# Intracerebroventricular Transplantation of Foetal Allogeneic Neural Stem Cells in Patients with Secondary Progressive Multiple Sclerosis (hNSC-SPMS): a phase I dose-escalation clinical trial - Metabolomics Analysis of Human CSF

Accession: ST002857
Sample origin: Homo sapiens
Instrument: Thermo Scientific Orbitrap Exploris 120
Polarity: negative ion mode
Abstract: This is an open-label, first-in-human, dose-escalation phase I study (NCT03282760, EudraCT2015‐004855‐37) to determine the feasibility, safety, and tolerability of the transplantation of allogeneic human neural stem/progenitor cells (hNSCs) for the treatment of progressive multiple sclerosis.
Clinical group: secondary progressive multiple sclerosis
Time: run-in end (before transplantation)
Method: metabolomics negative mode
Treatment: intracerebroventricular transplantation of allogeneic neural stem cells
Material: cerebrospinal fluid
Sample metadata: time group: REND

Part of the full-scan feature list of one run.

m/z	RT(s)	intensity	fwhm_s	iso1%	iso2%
395.1507	188	1.0e5	3	-	-
631.0785	188	8.5e5	2	49	58
729.6255	188	7.6e5	2	50	17
337.2362	188	7.3e5	3	21	-
136.8917	188	6.9e5	11	-	-
275.0544	188	6.3e5	10	8	45
495.3180	188	4.8e5	2	26	-
313.1916	188	3.1e5	2	20	39
658.0972	188	2.4e5	1	45	32
419.1514	188	2.4e5	10	24	-
161.9136	188	2.3e5	11	-	-
167.8367	188	1.8e5	6	-	-
301.2385	188	1.8e5	2	-	-
717.3562	188	1.4e5	2	67	-
323.2204	188	1.4e5	2	-	-
441.2629	188	1.3e5	6	36	46
485.2710	188	1.1e5	8	-	-
721.1278	188	1.0e5	3	74	93
789.5921	188	9.5e4	2	-	-
783.0740	188	7.0e4	2	-	-
511.4733	189	9.4e5	1	36	-
533.4552	189	6.7e5	2	30	-
417.3406	189	6.3e5	4	23	-
341.1740	189	4.3e5	9	-	-
536.3809	189	2.1e5	6	29	-
613.5597	189	1.2e5	2	37	-
663.5061	189	1.1e5	2	-	-
291.2096	189	1.1e5	1	-	-
807.6029	189	1.1e5	3	70	-
661.5264	189	9.7e4	1	-	-
790.5944	189	8.3e4	2	-	-
276.0538	189	8.1e4	7	-	-
291.2000	189	6.5e4	11	-	-
561.4378	189	2.3e5	2	29	-
180.0336	189	1.5e5	14	-	-
917.0595	189	8.3e4	3	59	86
128.0353	189	7.6e4	10	-	-
372.0654	189	7.4e4	1	-	-
340.2104	189	7.3e4	2	-	-
897.8128	189	6.9e4	3	-	-
